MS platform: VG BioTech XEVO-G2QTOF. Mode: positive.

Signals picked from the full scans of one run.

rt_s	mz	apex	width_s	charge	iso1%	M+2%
159	322.212	8.7e2	8	1	26	-
159	601.205	6.2e2	6	-	-	-
159	709.195	2.8e2	3	-	-	-
159	182.987	2.4e2	6	-	-	-
159	539.180	2.2e2	4	-	-	-
161	515.123	2.9e2	6	-	-	-
161	408.013	2.3e2	4	-	-	-
161	462.182	1.4e2	8	-	-	-
162	325.091	1.0e3	7	-	-	-
162	145.028	8.8e2	5	-	-	-
162	461.194	8.7e2	6	-	-	-
162	288.017	2.9e2	8	-	-	-
162	307.082	2.4e2	7	-	-	-
162	182.984	2.2e2	6	-	-	-
162	139.040	1.5e2	11	-	-	-
163	328.123	8.9e2	5	-	-	-
163	279.134	7.3e2	6	-	-	-
163	364.131	5.1e2	10	-	-	-
163	351.155	3.0e2	6	-	-	-
163	564.203	1.8e2	6	-	-	-
163	111.044	1.6e2	17	-	-	-
163	500.257	1.5e2	10	-	-	-
164	307.166	7.2e2	8	-	-	-
164	617.232	2.7e2	17	-	-	-
164	129.055	1.4e2	13	-	-	-
164	369.184	1.3e2	8	-	-	-
166	182.570	4.5e2	7	-	-	-
166	660.172	4.3e2	9	-	-	-
166	213.078	2.2e2	10	-	-	-
166	166.087	1.9e2	12	-	-	-
166	501.228	1.3e2	10	-	-	-
167	455.151	4.3e2	22	2	33	-
167	213.073	3.9e2	9	-	-	-
167	158.957	3.5e2	9	-	-	-
169	840.329	3.6e2	12	-	-	-
169	121.065	2.6e2	9	-	-	-
170	137.059	8.3e2	3	-	-	-
170	105.070	8.1e2	5	-	-	-
170	350.179	1.5e2	13	-	-	-
171	158.081	8.5e2	4	-	-	-
171	138.092	1.9e2	10	-	-	-
171	190.085	1.6e2	10	-	-	-
172	432.255	2.0e2	4	-	-	-
172	153.090	1.4e2	6	-	-	-
172	709.200	3.2e2	8	-	-	-
172	123.042	2.9e2	3	-	-	-
172	454.141	2.2e2	12	-	-	-
172	472.243	1.8e2	13	-	-	-
172	483.186	1.6e2	10	-	-	-
173	556.275	8.2e2	4	-	-	-
173	207.102	8.0e2	14	-	-	-
173	434.274	5.9e2	3	-	-	-
173	250.131	3.4e2	13	-	-	-
173	544.211	1.5e2	9	-	-	-
173	209.083	1.5e2	6	-	-	-
174	454.646	7.4e2	17	-	-	-
174	532.195	7.3e2	7	-	-	-
174	388.153	3.6e2	5	-	-	-
174	821.319	1.5e2	8	-	-	-
177	325.095	7.8e2	8	-	-	-
177	461.193	7.5e2	7	-	-	-
177	113.962	1.8e2	9	-	-	-
177	183.064	6.8e2	6	-	-	-
177	627.161	4.7e2	6	-	-	-
177	130.007	2.9e2	9	-	-	-
177	823.304	2.1e2	24	-	-	-
177	468.216	1.9e2	5	-	-	-
177	234.135	1.8e2	3	-	-	-
177	364.141	1.7e2	8	-	-	-
177	462.189	1.6e2	6	-	-	-
177	127.076	1.5e2	5	-	-	-
178	490.168	7.9e2	9	-	-	-
178	543.708	3.5e2	12	1	43	-
178	387.137	3.1e2	8	-	-	-
178	604.211	3.1e2	4	-	-	-
178	251.134	2.2e2	6	-	-	-
178	141.954	1.4e2	7	-	-	-
179	136.081	6.0e2	5	-	-	-
179	205.094	3.3e2	5	-	-	-
179	128.950	2.8e2	10	-	-	-
179	461.198	2.8e2	9	-	-	-
179	509.173	2.5e2	4	-	-	-
179	171.994	1.5e2	3	-	-	-
179	856.347	1.5e2	4	-	-	-
179	490.174	8.3e2	5	-	-	-
179	604.234	2.6e2	6	-	-	-
179	856.368	1.5e2	4	-	-	-
180	854.326	6.4e2	8	1	43	-
180	153.054	5.3e2	5	-	-	-
180	158.004	4.3e2	8	-	-	-
180	438.132	2.7e2	3	-	-	-
180	186.956	2.3e2	4	-	-	-
180	139.036	1.4e2	6	-	-	-
180	508.674	1.3e2	6	-	-	-
180	660.173	1.3e2	7	-	-	-
180	822.312	4.6e2	5	-	-	-
180	139.039	3.7e2	4	-	-	-
180	340.198	2.1e2	9	-	-	-
181	855.343	4.1e2	13	-	-	-
181	583.282	3.6e2	9	-	-	-
181	205.098	3.6e2	9	-	-	-
181	182.983	2.3e2	10	-	-	-
181	199.988	1.3e2	3	-	-	-
181	207.101	6.0e2	3	-	-	-
181	388.153	3.7e2	2	-	-	-
181	854.356	3.4e2	5	-	-	-
181	110.019	3.1e2	32	-	-	-
181	852.316	2.8e2	11	-	-	-
181	344.181	1.4e2	7	-	-	-
182	339.107	8.5e2	4	-	-	-
182	840.337	6.2e2	6	-	-	-
182	251.143	3.1e2	7	-	-	-
182	377.064	3.0e2	4	-	-	-
182	182.987	2.8e2	9	-	-	-
182	227.124	2.5e2	9	-	-	-
182	842.333	2.2e2	6	-	-	-
182	171.991	1.7e2	5	-	-	-
182	480.188	1.7e2	10	-	-	-
182	193.054	1.5e2	7	-	-	-
182	129.092	1.3e2	4	-	-	-
183	472.246	8.2e2	5	-	-	-
183	193.050	4.8e2	4	-	-	-
183	138.056	3.9e2	6	-	-	-
183	121.064	2.0e2	7	-	-	-
183	371.155	1.4e2	7	-	-	-
185	190.052	3.6e2	5	-	-	-
186	337.093	9.6e2	6	-	-	-
186	179.035	5.7e2	4	-	-	-
186	707.184	3.7e2	6	-	-	-
186	543.639	2.9e2	4	-	-	-
186	390.692	2.3e2	6	-	-	-
186	358.209	2.2e2	10	-	-	-
187	822.301	3.6e2	7	-	-	-
187	852.336	2.8e2	6	-	-	-
187	135.043	2.0e2	5	-	-	-
188	183.067	6.7e2	4	-	-	-
188	854.336	5.1e2	9	-	-	-
188	361.094	4.3e2	5	-	-	-
188	532.185	3.2e2	14	2	57	-
188	822.324	2.8e2	19	-	-	-
188	419.138	2.3e2	9	-	-	-
188	377.083	2.2e2	4	-	-	-
188	853.313	1.9e2	11	-	-	-
188	171.064	1.8e2	4	-	-	-
188	365.065	8.2e2	4	-	-	-
188	131.070	8.1e2	6	-	-	-
188	450.108	2.6e2	6	-	-	-
188	454.019	2.0e2	8	-	-	-
188	265.159	1.9e2	7	-	-	-
189	251.138	3.3e2	15	-	-	-
189	466.207	1.6e2	11	-	-	-
191	323.123	9.5e2	6	-	-	-
191	167.070	2.3e2	11	-	-	-
191	317.129	2.0e2	7	-	-	-
191	823.323	1.8e2	18	-	-	-
193	427.132	7.7e2	5	-	-	-
193	145.101	2.3e2	9	-	-	-
194	131.085	5.5e2	11	-	-	-
194	158.001	4.5e2	17	-	-	-
194	434.235	3.2e2	13	-	-	-
194	581.266	2.2e2	7	-	-	-
194	148.059	1.3e2	9	-	-	-
195	201.166	2.5e2	7	-	-	-
195	169.085	1.5e2	13	-	-	-
196	470.232	6.1e2	8	-	-	-
196	603.212	5.4e2	14	-	-	-
196	449.227	4.8e2	5	-	-	-
196	219.174	3.6e2	5	-	-	-
196	422.129	3.2e2	4	-	-	-
196	422.196	3.0e2	9	-	-	-
196	229.069	2.8e2	5	-	-	-
196	632.211	2.6e2	5	-	-	-
196	554.268	2.5e2	7	-	-	-
197	191.106	1.0e3	15	-	-	-
197	403.160	8.1e2	6	-	-	-
197	145.048	7.5e2	8	-	-	-
197	121.065	7.3e2	6	-	-	-
197	97.029	6.4e2	5	-	-	-
197	163.061	6.2e2	4	-	-	-
197	127.038	4.4e2	6	-	-	-
197	85.029	4.1e2	6	-	-	-
197	470.216	3.1e2	7	-	-	-
197	149.096	3.1e2	14	-	-	-
197	138.091	2.7e2	6	-	-	-
198	145.051	4.9e2	5	-	-	-
198	631.194	4.8e2	8	-	-	-
198	178.052	2.5e2	10	-	-	-
198	406.172	1.6e2	7	-	-	-
198	187.077	1.5e2	6	-	-	-
200	130.008	3.2e2	12	-	-	-
201	351.151	5.4e2	2	-	-	-
201	500.245	3.1e2	6	-	-	-
201	443.101	2.9e2	10	-	-	-
201	498.223	3.8e2	6	-	-	-
201	91.054	3.1e2	9	-	-	-
201	138.054	1.5e2	16	-	-	-
202	197.117	6.7e2	4	-	-	-
202	167.106	4.0e2	11	-	-	-
202	307.096	2.4e2	4	-	-	-
202	550.723	1.7e2	6	-	-	-
203	407.136	8.4e2	5	-	-	-
203	173.130	2.6e2	6	-	-	-
203	408.130	1.6e2	6	-	-	-
203	181.049	1.0e3	5	-	-	-
203	606.281	5.2e2	7	-	-	-
203	291.173	2.6e2	5	-	-	-
203	608.278	2.4e2	3	-	-	-
203	822.297	2.3e2	18	-	-	-
203	265.153	1.8e2	8	-	-	-
203	607.275	1.4e2	8	-	-	-
203	487.152	1.3e2	5	-	-	-
204	193.070	7.2e2	3	-	-	-
204	383.098	6.5e2	3	-	-	-
204	356.109	5.8e2	3	-	-	-
204	449.040	5.5e2	8	-	-	-
204	354.091	4.6e2	5	-	-	-
204	129.054	2.8e2	7	-	-	-
204	139.039	2.3e2	4	-	-	-
204	606.256	2.3e2	8	-	-	-
204	111.043	2.2e2	5	-	-	-
204	499.222	2.0e2	12	-	-	-
204	141.959	2.0e2	8	-	-	-
204	395.055	1.7e2	4	-	-	-
205	350.114	3.0e2	11	-	-	-
205	263.136	2.6e2	7	-	-	-
205	601.217	1.4e2	8	-	-	-
205	154.989	1.4e2	6	-	-	-
206	604.215	4.4e2	6	-	-	-
206	357.600	3.2e2	6	-	-	-
206	121.063	3.1e2	4	-	-	-
206	604.234	2.5e2	15	-	-	-
206	165.088	1.6e2	6	-	-	-
206	130.049	1.5e2	10	-	-	-
206	469.229	1.5e2	6	-	-	-
207	500.245	5.1e2	4	-	-	-
207	251.140	3.6e2	8	-	-	-
207	207.063	3.2e2	6	-	-	-
207	240.155	2.9e2	6	-	-	-
207	151.076	2.2e2	5	-	-	-
208	193.122	5.4e2	6	-	-	-
208	149.095	4.4e2	4	-	-	-
208	334.135	4.1e2	4	-	-	-
208	85.027	2.1e2	5	-	-	-
208	483.182	2.0e2	5	-	-	-
209	201.163	6.6e2	5	1	17	-
209	167.071	2.2e2	4	-	-	-
209	503.260	2.2e2	6	-	-	-
209	515.113	1.6e2	6	-	-	-
209	425.168	1.3e2	5	-	-	-
210	259.080	4.4e2	4	-	-	-
210	394.227	2.7e2	4	-	-	-
210	329.094	2.6e2	6	-	-	-
210	295.107	2.6e2	7	-	-	-
210	165.127	1.9e2	6	-	-	-
210	199.136	1.9e2	5	-	-	-
210	501.249	1.7e2	7	-	-	-
210	375.181	1.6e2	4	-	-	-
210	189.090	1.3e2	5	-	-	-
210	113.059	3.9e2	3	-	-	-
210	820.294	1.6e2	7	-	-	-
210	233.083	9.2e2	3	-	-	-
210	158.003	4.9e2	7	-	-	-
210	472.238	3.6e2	3	-	-	-
210	225.112	1.3e2	8	-	-	-
211	141.055	6.1e2	2	-	-	-
211	377.063	5.9e2	4	-	-	-
211	502.256	4.1e2	9	-	-	-
211	130.966	3.6e2	17	-	-	-
211	949.263	2.0e2	3	-	-	-
211	471.241	1.6e2	3	-	-	-
211	154.988	1.5e2	8	-	-	-
211	158.960	8.4e2	28	-	-	-
211	422.110	6.3e2	4	-	-	-
211	128.950	2.4e2	18	-	-	-
211	312.124	2.2e2	3	-	-	-
211	436.127	1.9e2	4	-	-	-
211	361.093	1.6e2	6	-	-	-
212	197.115	6.7e2	4	-	-	-
212	750.317	4.5e2	3	-	-	-
212	293.096	4.0e2	3	-	-	-
212	207.097	3.0e2	8	-	-	-
212	325.108	2.9e2	3	-	-	-
212	452.194	1.8e2	5	-	-	-
212	197.117	5.6e2	5	-	-	-
212	191.084	3.3e2	3	-	-	-
212	293.109	3.0e2	3	-	-	-
213	626.294	5.8e2	3	-	-	-
213	822.301	5.3e2	3	-	-	-
213	1048.347	1.7e2	4	-	-	-
213	183.063	1.6e2	3	-	-	-
213	182.985	1.5e2	12	-	-	-
213	293.100	5.6e2	5	-	-	-
213	169.976	2.7e2	8	-	-	-
213	470.222	2.1e2	6	-	-	-
213	171.992	2.1e2	8	-	-	-
213	823.315	2.0e2	8	-	-	-
213	186.957	1.9e2	14	-	-	-
214	181.049	6.4e2	4	-	-	-
214	216.126	2.9e2	5	-	-	-
214	491.200	1.7e2	5	-	-	-
214	822.332	1.7e2	6	-	-	-
214	141.956	1.4e2	11	-	-	-
214	188.068	1.4e2	7	-	-	-
214	469.131	7.3e2	5	-	-	-
214	127.038	5.0e2	4	-	-	-
214	97.027	4.3e2	5	-	-	-
214	234.020	2.6e2	5	-	-	-
214	380.134	1.9e2	6	-	-	-
214	325.118	1.9e2	9	-	-	-
214	493.198	1.9e2	6	-	-	-
216	191.105	6.4e2	5	-	-	-
216	121.028	5.1e2	4	-	-	-
216	259.083	4.0e2	4	-	-	-
216	464.165	3.6e2	5	-	-	-
216	131.083	3.1e2	6	-	-	-
216	241.071	2.9e2	6	-	-	-
216	584.246	1.4e2	6	-	-	-
216	169.084	1.4e2	12	-	-	-
217	224.165	6.3e2	7	-	-	-
217	438.159	2.8e2	2	-	-	-
217	484.181	2.4e2	3	-	-	-
217	141.090	1.9e2	7	-	-	-
217	608.287	1.4e2	8	-	-	-
218	437.147	9.3e2	7	-	-	-
218	141.055	2.5e2	3	-	-	-
218	145.101	1.8e2	5	-	-	-
219	343.087	4.9e2	3	-	-	-
219	330.135	2.6e2	4	-	-	-
219	744.245	2.0e2	6	1	60	-
219	183.102	1.6e2	2	-	-	-
219	173.131	1.4e2	4	-	-	-
219	546.249	1.4e2	3	-	-	-
219	381.222	5.3e2	4	-	-	-
219	163.111	4.7e2	3	-	-	-
219	689.255	4.1e2	4	-	-	-
219	526.207	1.6e2	4	-	-	-
220	205.090	1.0e3	5	-	-	-
220	500.246	9.1e2	8	-	-	-
220	250.131	8.1e2	3	-	-	-
220	314.138	4.9e2	2	-	-	-
220	195.066	4.3e2	4	-	-	-
220	423.108	3.9e2	4	-	-	-
220	476.192	3.3e2	4	-	-	-
220	603.230	3.0e2	8	-	-	-
220	159.044	2.5e2	6	-	-	-
220	374.681	2.4e2	8	-	-	-
220	197.077	1.7e2	3	-	-	-
220	213.075	1.6e2	6	-	-	-
220	345.132	3.1e2	6	-	-	-
220	708.269	3.0e2	4	-	-	-
221	110.020	2.4e2	25	-	-	-
221	328.118	2.1e2	6	-	-	-
221	125.095	1.5e2	4	-	-	-
222	172.099	2.6e2	6	-	-	-
222	135.118	2.5e2	4	-	-	-
222	734.321	1.6e2	4	-	-	-
222	462.236	1.0e3	3	-	-	-
222	589.379	3.5e2	4	-	-	-
222	130.006	1.8e2	13	-	-	-
222	327.237	1.8e2	4	-	-	-
223	151.075	2.4e2	25	-	-	-
225	625.376	8.4e2	5	-	-	-
225	191.104	5.0e2	8	-	-	-
225	931.490	3.0e2	6	-	-	-
226	202.123	8.9e2	4	-	-	-
226	241.106	7.4e2	6	-	-	-
226	217.070	6.4e2	9	-	-	-
226	177.091	5.8e2	5	-	-	-
226	205.085	4.4e2	4	-	-	-
226	149.095	2.9e2	7	-	-	-
226	618.744	2.8e2	6	-	-	-
226	139.074	2.5e2	10	-	-	-
226	887.362	2.4e2	10	-	-	-
227	827.330	9.8e2	6	-	-	-
227	325.112	8.8e2	6	-	-	-
227	245.140	8.7e2	8	-	-	-
227	157.049	8.6e2	6	-	-	-
227	193.049	7.8e2	5	-	-	-
227	117.069	7.3e2	7	-	-	-
227	227.130	7.0e2	5	-	-	-
227	223.095	5.7e2	8	-	-	-
227	109.028	4.3e2	4	-	-	-
227	73.028	4.1e2	4	-	-	-
227	165.054	3.7e2	8	-	-	-
227	422.151	3.5e2	8	-	-	-
227	169.048	3.4e2	7	-	-	-
228	417.172	7.4e2	7	-	-	-
228	501.085	4.6e2	8	-	-	-
228	811.350	3.7e2	9	-	-	-
228	822.317	3.3e2	11	-	-	-
228	545.238	3.2e2	10	-	-	-
228	195.066	2.3e2	8	-	-	-
228	203.180	2.0e2	11	-	-	-
228	436.158	1.7e2	14	-	-	-
228	137.060	1.6e2	19	-	-	-
228	141.092	1.4e2	9	-	-	-
228	111.079	1.3e2	11	-	-	-
229	448.101	9.6e2	11	-	-	-
229	197.118	3.0e2	13	-	-	-
229	417.188	2.5e2	8	-	-	-
